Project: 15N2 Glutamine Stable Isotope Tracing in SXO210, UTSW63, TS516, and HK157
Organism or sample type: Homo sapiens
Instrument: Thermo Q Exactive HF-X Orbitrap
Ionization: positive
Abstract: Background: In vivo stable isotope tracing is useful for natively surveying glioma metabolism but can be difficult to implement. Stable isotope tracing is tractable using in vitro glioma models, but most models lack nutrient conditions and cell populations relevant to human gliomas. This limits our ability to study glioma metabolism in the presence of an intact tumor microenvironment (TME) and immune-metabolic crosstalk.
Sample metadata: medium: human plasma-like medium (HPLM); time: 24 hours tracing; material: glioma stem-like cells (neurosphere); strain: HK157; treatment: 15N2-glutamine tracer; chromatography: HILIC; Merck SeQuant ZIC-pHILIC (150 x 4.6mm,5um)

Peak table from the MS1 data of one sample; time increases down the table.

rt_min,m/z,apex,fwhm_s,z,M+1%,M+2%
1.77,304.289,1.2e5,10,-,-,-
1.77,352.131,7.4e4,6,-,-,-
1.77,370.978,6.5e4,5,-,-,-
1.77,726.539,5.6e4,15,-,-,-
1.77,204.051,4.9e4,28,-,-,-
1.77,771.571,4.0e4,13,-,-,-
1.77,304.328,3.7e4,13,-,-,-
1.77,768.587,2.8e4,7,-,-,-
1.79,285.093,6.3e4,9,-,-,-
1.79,155.946,5.2e4,7,-,-,-
1.79,250.987,4.8e4,12,-,-,-
1.79,663.451,2.9e4,7,-,-,-
1.80,233.004,5.5e4,6,-,-,-
1.80,143.081,5.1e4,6,-,-,-
1.80,72.081,4.5e4,22,-,-,-
1.80,359.289,4.4e4,8,-,-,-
1.80,314.341,2.8e4,8,-,-,-
1.80,98.071,2.7e4,7,-,-,-
1.82,118.122,3.3e5,68,-,-,-
1.82,100.075,2.7e5,11,-,-,-
1.82,212.236,1.9e5,40,-,-,-
1.82,210.079,1.4e5,51,-,-,-
1.82,176.875,1.1e5,10,-,-,-
1.82,160.901,8.4e4,16,-,-,-
1.82,705.587,7.0e4,10,-,-,-
1.82,302.283,5.8e4,18,-,-,-
1.82,317.188,5.7e4,9,-,-,-
1.82,363.288,5.7e4,20,-,-,-
1.82,76.073,5.6e4,39,-,-,-
1.82,332.354,4.7e4,12,-,-,-
1.82,202.216,3.4e4,14,-,-,-
1.84,306.305,2.8e5,38,-,-,-
1.84,282.278,2.7e5,31,-,-,-
1.84,240.231,2.2e5,29,-,-,-
1.84,147.055,1.3e5,9,-,-,-
1.84,85.076,1.2e5,54,-,-,-
1.84,128.107,6.5e4,10,-,-,-
1.84,246.242,5.6e4,30,-,-,-
1.84,812.540,5.5e4,20,-,-,-
1.84,139.111,5.4e4,11,-,-,-
1.84,98.060,3.6e4,11,-,-,-
1.84,270.102,3.2e4,12,-,-,-
1.86,310.129,1.7e5,13,-,-,-
1.86,102.055,1.4e5,8,-,-,-
1.86,89.059,1.3e5,7,-,-,-
1.86,193.054,5.7e4,12,-,-,-
1.86,187.126,5.2e4,7,-,-,-
1.86,172.115,5.0e4,9,-,-,-
1.86,147.076,4.9e4,15,-,-,-
1.86,106.065,4.0e4,10,-,-,-
1.86,824.553,3.7e4,16,-,-,-
1.86,213.094,3.5e4,16,-,-,-
1.86,149.059,3.0e4,11,-,-,-
1.88,132.101,3.1e5,10,-,-,-
1.88,189.052,2.3e5,6,-,-,-
1.88,214.090,1.5e5,56,-,-,-
1.88,344.298,6.6e4,36,-,-,-
1.88,145.097,6.1e4,9,-,-,-
1.88,133.085,5.6e4,8,-,-,-
1.88,96.044,5.4e4,13,-,-,-
1.88,199.188,3.9e4,9,-,-,-
1.90,227.175,9.6e4,20,-,-,-
1.90,181.158,8.2e4,8,-,-,-
1.90,431.084,5.2e4,25,-,-,-
1.90,227.163,4.4e4,9,-,-,-
1.90,277.190,2.6e4,5,-,-,-
1.90,156.138,2.5e4,9,-,-,-
1.92,180.174,2.4e5,9,-,-,-
1.92,284.330,1.3e5,39,-,-,-
1.92,202.107,1.1e5,15,-,-,-
1.92,194.997,1.1e5,14,-,-,-
1.92,347.081,1.0e5,9,-,-,-
1.92,331.108,9.6e4,7,-,-,-
1.92,798.538,9.2e4,21,-,-,-
1.92,214.035,6.8e4,10,-,-,-
1.92,741.528,6.2e4,16,-,-,-
1.92,767.539,5.8e4,16,-,-,-
1.92,241.235,5.6e4,21,-,-,-
1.92,311.122,5.2e4,14,-,-,-
1.92,131.117,4.9e4,29,-,-,-
1.92,415.210,4.2e4,31,-,-,-
1.94,153.063,2.0e5,30,-,-,-
1.94,163.147,1.2e5,8,-,-,-
1.94,111.055,9.3e4,20,-,-,-
1.94,124.112,6.1e4,8,-,-,-
1.94,138.127,5.1e4,8,-,-,-
1.94,190.107,4.5e4,31,-,-,-
1.94,814.628,4.4e4,10,-,-,-
1.94,424.281,3.3e4,27,-,-,-
1.96,99.055,2.2e5,208,-,-,-
1.96,167.078,3.4e4,24,-,-,-
1.96,204.122,3.2e4,6,-,-,-
1.96,333.446,3.0e4,9,-,-,-
1.98,187.143,8.5e4,7,-,-,-
1.98,135.101,4.4e4,12,-,-,-
1.98,75.067,4.3e4,42,-,-,-
1.98,142.122,4.2e4,12,-,-,-
1.98,156.076,4.1e4,9,-,-,-
1.98,755.536,3.2e4,26,-,-,-
1.98,262.110,2.9e4,7,-,-,-
2.00,332.319,1.8e5,21,-,-,-
2.00,304.289,1.2e5,15,-,-,-
2.00,126.091,6.6e4,44,-,-,-
2.00,140.010,6.1e4,6,-,-,-
2.00,312.325,5.6e4,35,-,-,-
2.00,213.159,5.0e4,20,-,-,-
2.00,799.541,5.0e4,17,-,-,-
2.00,342.226,4.8e4,9,-,-,-
2.00,239.138,4.3e4,6,-,-,-
2.00,88.021,3.7e4,12,-,-,-
2.00,192.138,3.4e4,24,-,-,-
2.00,200.968,3.2e4,34,-,-,-
2.00,213.123,2.6e4,26,-,-,-
2.00,238.092,2.5e4,6,-,-,-
2.02,98.984,2.4e5,8,-,-,-
2.02,153.063,2.3e5,7,-,-,-
2.02,118.061,2.2e5,32,-,-,-
2.02,304.397,1.0e5,33,-,-,-
2.02,301.211,9.4e4,6,-,-,-
2.02,230.957,7.5e4,12,-,-,-
2.02,76.039,6.0e4,12,-,-,-
2.02,169.133,5.3e4,13,-,-,-
2.02,93.021,4.9e4,7,-,-,-
2.02,836.541,4.9e4,15,-,-,-
2.02,228.231,4.7e4,20,-,-,-
2.02,402.356,4.5e4,6,-,-,-
2.02,341.304,4.3e4,15,-,-,-
2.02,110.060,3.6e4,17,-,-,-
2.02,796.522,3.5e4,22,-,-,-
2.02,790.620,2.6e4,9,-,-,-
2.02,190.125,2.1e4,7,-,-,-
2.04,332.343,1.9e5,13,-,-,-
2.04,230.174,1.8e5,6,-,-,-
2.04,124.086,1.8e5,7,-,-,-
2.04,252.156,1.3e5,5,-,-,-
2.04,188.128,8.7e4,6,-,-,-
2.04,332.220,7.5e4,17,-,-,-
2.04,304.313,5.8e4,16,-,-,-
2.04,310.200,5.7e4,32,-,-,-
2.04,357.087,5.2e4,6,-,-,-
2.04,244.226,5.1e4,16,-,-,-
2.04,107.085,5.0e4,14,-,-,-
2.04,314.341,4.9e4,12,-,-,-
2.04,306.263,4.0e4,28,-,-,-
2.04,332.297,3.7e4,19,-,-,-
2.04,657.579,3.5e4,17,-,-,-
2.04,119.085,2.9e4,12,-,-,-
2.04,202.179,2.8e4,8,-,-,-
2.05,228.120,2.4e5,7,-,-,-
2.05,304.310,1.3e5,12,-,-,-
2.05,348.325,1.1e5,30,1,25,-
2.05,125.071,1.0e5,10,-,-,-
2.05,127.061,8.7e4,6,-,-,-
2.05,247.115,8.5e4,5,-,-,-
2.05,332.347,7.5e4,20,-,-,-
2.05,526.312,6.8e4,12,-,-,-
2.05,244.094,6.6e4,3,-,-,-
2.05,170.117,6.2e4,20,-,-,-
2.05,113.071,5.5e4,14,-,-,-
2.05,114.055,5.4e4,9,-,-,-
2.05,725.554,5.1e4,19,-,-,-
2.05,140.985,5.1e4,15,-,-,-
2.05,349.182,4.8e4,14,-,-,-
2.05,198.148,4.3e4,10,-,-,-
2.05,98.071,2.9e4,14,-,-,-
2.07,304.203,7.4e4,14,-,-,-
2.07,159.112,7.2e4,6,-,-,-
2.07,368.063,4.9e4,14,-,-,-
2.07,169.001,3.6e4,13,-,-,-
2.07,300.860,3.2e4,10,-,-,-
2.07,604.536,2.9e4,9,-,-,-
2.09,209.012,1.2e5,132,-,-,-
2.09,124.052,7.0e4,7,-,-,-
2.09,158.081,5.8e4,8,-,-,-
2.09,248.035,5.2e4,14,-,-,-
2.09,137.058,4.6e4,29,-,-,-
2.09,839.534,3.1e4,19,-,-,-
2.09,841.576,3.0e4,21,-,-,-
2.11,224.845,6.5e4,27,-,-,-
2.11,252.048,4.0e4,19,-,-,-
2.13,97.039,1.2e5,13,-,-,-
2.13,240.206,4.3e4,17,-,-,-
2.13,138.055,3.6e4,10,-,-,-
2.13,299.099,3.4e4,17,-,-,-
2.15,123.029,9.6e4,8,-,-,-
2.15,92.057,3.3e4,16,-,-,-
2.15,256.299,2.9e4,13,-,-,-
2.15,119.060,2.8e4,10,-,-,-
2.17,300.090,1.3e5,16,-,-,-
2.17,123.080,7.7e4,10,-,-,-
2.17,187.126,4.3e4,23,-,-,-
2.17,165.990,4.1e4,23,-,-,-
2.17,262.110,3.9e4,29,-,-,-
2.17,115.050,3.7e4,9,-,-,-
2.17,655.564,3.3e4,14,-,-,-
2.17,270.314,3.2e4,22,-,-,-
2.17,839.560,2.8e4,5,-,-,-
2.17,356.351,2.6e4,9,-,-,-
2.17,813.681,2.3e4,11,-,-,-
2.19,170.128,3.3e5,114,-,-,-
